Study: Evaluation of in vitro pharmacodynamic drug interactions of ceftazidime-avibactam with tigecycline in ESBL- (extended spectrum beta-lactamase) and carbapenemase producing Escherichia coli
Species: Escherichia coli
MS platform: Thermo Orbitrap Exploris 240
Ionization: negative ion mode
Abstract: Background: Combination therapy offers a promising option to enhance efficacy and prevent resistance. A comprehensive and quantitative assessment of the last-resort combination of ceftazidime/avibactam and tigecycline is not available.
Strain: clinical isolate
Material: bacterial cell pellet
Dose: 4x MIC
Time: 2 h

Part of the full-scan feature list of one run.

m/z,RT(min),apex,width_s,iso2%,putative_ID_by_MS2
60.0172,0.85,3.1e6,10,-,
73.0295,0.86,5.0e6,9,-,
171.1391,0.87,1.8e7,3,-,
293.1759,0.87,9.5e6,3,-,C17H25O4-
157.1235,0.88,3.3e7,2,-,
714.5071,0.88,1.1e7,8,-,PE 34:2; C39H74NO8P [M-H]-
509.2884,0.88,6.6e6,3,4,
742.5383,0.88,4.4e6,9,16,
452.2785,0.89,6.7e6,2,-,
478.2940,0.89,6.3e6,2,3,LPE 18:1; C23H46NO7P [M-H]-
481.2573,0.89,3.4e6,3,-,LPG 16:1; C22H43O9P [M-H]-
253.1446,0.89,3.4e6,2,-,
483.2729,0.89,2.9e6,2,-,
686.4758,0.89,2.5e6,7,-,
688.4915,0.90,3.0e7,7,9,
716.5231,0.90,1.3e7,9,10,PE 34:1; C39H76NO8P [M-H]-
662.4763,0.90,3.9e6,7,9,PE 30:0; C35H70NO8P [M-H]-
702.5072,0.90,3.7e6,7,10,PE 33:1; C38H74NO8P [M-H]-
660.4605,0.90,2.4e6,7,-,
61.0181,0.96,2.3e6,22,-,
60.0173,1.01,2.8e6,4,-,
73.0295,1.03,3.7e6,4,-,
73.0295,1.09,3.0e6,3,-,
60.0173,1.09,2.7e6,2,-,
60.0172,1.11,2.8e6,7,-,
73.0295,1.13,2.9e6,2,-,
106.0411,1.15,2.4e6,2,-,C5H4N3-
60.0173,1.16,2.9e6,2,-,
157.1234,1.19,3.6e6,3,-,
157.1235,1.26,8.4e6,3,1,
106.0411,1.26,5.6e6,4,-,C5H4N3-
111.0201,1.27,1.2e7,4,-,
61.9884,1.28,6.6e6,4,-,
106.0411,1.29,2.8e7,2,-,C5H4N3-
83.0251,1.29,5.0e6,6,-,C3H3N2O-
111.0201,1.31,1.2e7,4,-,
155.0019,1.31,2.3e6,16,-,
325.1844,1.34,3.3e6,13,2,C18H29O3S-
60.0173,1.34,2.6e6,2,-,
111.0200,1.35,1.1e7,7,-,
106.0411,1.36,4.8e7,5,-,C5H4N3-
107.0363,1.36,4.9e6,5,-,
145.0521,1.36,2.9e6,3,-,C7H5N4-
65.0145,1.38,9.5e6,6,-,
311.1687,1.39,4.4e6,13,-,C17H27O3S-
143.1078,1.39,2.6e6,4,-,
60.0172,1.41,2.6e6,5,-,
61.9884,1.42,7.4e6,3,-,
60.0172,1.43,2.4e6,2,-,
106.0411,1.46,4.2e7,2,-,C5H4N3-
293.1759,1.46,3.3e7,6,1,
83.0251,1.46,1.3e7,3,-,C3H3N2O-
107.0364,1.46,5.0e6,2,-,
236.1055,1.46,2.5e6,5,-,
61.9884,1.49,8.2e6,7,-,
129.0922,1.49,2.5e6,3,-,
107.0364,1.52,1.2e7,2,13,
131.0364,1.52,4.5e6,2,-,C6H3N4-
107.0445,1.52,2.8e6,2,-,
773.5328,1.54,1.0e7,6,11,PG 36:2; C42H79O10P [M-H]-
747.5175,1.55,3.3e7,6,10,PG 34:1; C40H77O10P [M-H]-
719.4861,1.55,3.0e7,6,8,PG 32:1; C38H73O10P [M-H]-
745.5018,1.55,1.0e7,6,-,PG 34:2; C40H75O10P [M-H]-
733.5017,1.55,2.9e6,6,11,PG 33:1; C39H75O10P [M-H]-
693.4705,1.55,2.8e6,4,8,
106.0411,1.56,1.9e7,4,-,C5H4N3-
65.0145,1.57,1.3e7,4,-,
165.0227,1.57,3.4e6,3,-,C5H9O4S-
66.0098,1.57,2.8e6,2,-,
90.0098,1.57,2.5e6,4,-,
688.4914,1.58,3.9e7,3,6,
265.0749,1.58,2.4e7,3,3,
716.5229,1.58,2.0e7,3,10,PE 34:1; C39H76NO8P [M-H]-
714.5070,1.58,1.3e7,3,-,PE 34:2; C39H74NO8P [M-H]-
509.2883,1.58,1.2e7,2,4,
481.2572,1.58,7.3e6,2,-,LPG 16:1; C22H43O9P [M-H]-
253.1445,1.58,7.2e6,4,-,
483.2729,1.58,6.9e6,2,4,
702.5071,1.58,6.0e6,3,8,PE 33:1; C38H74NO8P [M-H]-
742.5383,1.58,5.7e6,3,10,
662.4762,1.58,5.4e6,3,9,PE 30:0; C35H70NO8P [M-H]-
129.0558,1.58,5.4e6,3,-,
115.0765,1.58,2.9e6,4,-,
660.4605,1.58,2.5e6,3,-,
209.1548,1.58,2.4e6,5,-,
686.4757,1.58,2.4e6,3,-,
165.0558,1.59,1.3e7,4,-,
242.1762,1.59,1.0e7,2,-,C13H24NO3-
171.1027,1.59,7.1e6,3,-,C9H15O3-
125.0357,1.59,2.8e6,2,-,
452.2786,1.61,9.2e6,5,3,LPE 16:0; C21H44NO7P [M-H]-
478.2940,1.61,8.8e6,4,3,LPE 18:1; C23H46NO7P [M-H]-
450.2629,1.61,8.7e6,4,4,LPE 16:1; C21H42NO7P [M-H]-
73.0295,1.61,3.5e6,27,-,
60.0173,1.61,2.9e6,3,-,
65.0146,1.62,3.1e6,3,-,
111.0201,1.63,7.5e6,4,-,
73.0295,1.64,6.1e6,4,-,
249.1358,1.65,3.2e6,4,-,
60.0172,1.65,3.0e6,10,-,
65.0146,1.65,2.3e6,2,-,
111.0201,1.66,7.7e6,2,-,
165.0558,1.67,1.3e7,3,1,
73.0295,1.69,8.9e6,3,-,
129.0558,1.69,4.4e6,3,-,
111.0201,1.71,6.2e7,3,-,
73.0295,1.71,1.0e7,4,-,
61.9884,1.71,4.8e6,6,-,
111.0201,1.72,5.0e7,2,-,
65.0146,1.74,2.4e6,7,-,
73.0296,1.75,7.5e6,3,-,
73.0295,1.77,7.6e6,6,-,
60.0173,1.77,2.6e6,2,-,
60.0174,1.85,2.7e6,2,-,
106.0412,1.86,4.1e6,2,-,C5H4N3-
61.9884,1.91,2.8e6,6,-,
61.9884,1.95,3.0e6,3,-,
60.0172,1.98,2.9e6,14,-,
61.9884,2.10,3.3e6,4,-,
60.0173,2.11,2.5e6,3,-,
61.9884,2.17,3.3e6,3,-,
106.0411,2.21,3.1e6,4,-,C5H4N3-
61.9884,2.28,3.4e6,8,-,
106.0411,2.31,3.7e6,4,-,C5H4N3-
61.9884,2.34,3.6e6,4,-,
60.0173,2.34,2.6e6,3,-,
61.9884,2.36,3.6e6,7,-,
60.0172,2.36,2.6e6,3,-,
82.9541,2.40,7.3e6,2,-,
84.9512,2.42,3.7e6,3,-,
60.0172,2.42,2.7e6,7,-,
84.9512,2.43,3.7e6,2,-,
82.9541,2.44,1.2e7,2,-,
82.9542,2.45,1.2e7,4,-,
84.9512,2.45,4.0e6,2,-,
188.8976,2.45,2.4e6,6,-,
82.9542,2.47,1.1e7,3,-,
60.0173,2.52,2.5e6,3,-,
60.0172,2.54,2.7e6,9,-,
106.0411,2.55,5.3e6,3,-,C5H4N3-
61.9884,2.65,3.3e6,4,-,
135.0313,2.71,5.3e6,2,-,C5H3N4O-
279.0390,2.76,2.7e6,7,29,
306.0580,2.78,3.3e6,9,1,
60.0174,2.78,2.6e6,2,-,
61.9884,2.79,3.6e6,14,-,
135.0313,2.80,9.0e6,5,-,C5H3N4O-
106.0411,2.80,2.8e6,2,-,C5H4N3-
60.0172,2.80,2.8e6,2,-,
106.0411,2.82,3.0e6,3,-,C5H4N3-
135.0314,2.84,7.3e6,3,-,C5H3N4O-
60.0172,2.86,2.7e6,8,-,
61.9884,2.91,3.5e6,6,-,
106.0411,2.92,2.5e6,7,-,C5H4N3-
60.0173,2.93,2.6e6,2,-,
61.9884,2.94,3.4e6,4,-,
106.0411,3.05,3.0e6,2,-,C5H4N3-
60.0172,3.05,2.7e6,7,-,
61.9884,3.08,6.3e6,6,-,
61.9884,3.14,6.2e6,3,-,
61.9884,3.16,6.2e6,3,-,
61.9884,3.18,5.9e6,8,-,
106.0411,3.18,4.6e6,3,-,C5H4N3-
60.0172,3.18,2.7e6,8,-,
60.0173,3.27,2.6e6,3,-,
60.0172,3.29,2.7e6,6,-,
61.9884,3.31,3.4e6,3,-,
60.0173,3.36,2.6e6,2,-,
60.0173,3.42,2.5e6,2,-,
106.0411,3.49,3.6e6,4,-,C5H4N3-
61.9884,3.57,3.6e6,6,-,
60.0173,3.73,2.8e6,3,-,
60.0172,3.75,2.8e6,14,-,
60.0173,3.79,2.8e6,3,-,
151.0263,3.80,1.4e7,16,-,
61.9884,3.80,4.1e6,13,-,
60.0173,3.82,2.7e6,3,-,
60.0172,3.86,2.7e6,6,-,
61.9884,3.87,4.0e6,7,-,
60.0172,3.90,2.6e6,3,-,
61.9884,3.93,3.7e6,2,-,
60.0173,3.93,2.6e6,3,-,
60.0173,3.97,2.6e6,3,-,
61.9884,3.98,3.7e6,3,-,
61.9884,4.00,3.7e6,3,-,
61.9884,4.04,3.7e6,3,-,
106.0411,4.04,3.3e6,2,-,C5H4N3-
106.0411,4.11,4.3e6,3,-,C5H4N3-
61.9884,4.16,3.6e6,9,-,
60.0172,4.16,2.7e6,3,-,
60.0173,4.19,2.6e6,3,-,
170.0920,4.22,2.8e6,6,-,
60.0173,4.25,2.5e6,3,-,
61.9884,4.31,3.7e6,4,-,
60.0173,4.37,2.7e6,4,-,
267.0735,4.38,4.3e6,13,1,
60.0172,4.42,2.7e6,13,-,
61.9884,4.43,3.8e6,3,-,
61.9884,4.45,3.8e6,3,-,
170.0919,4.48,4.0e6,23,-,
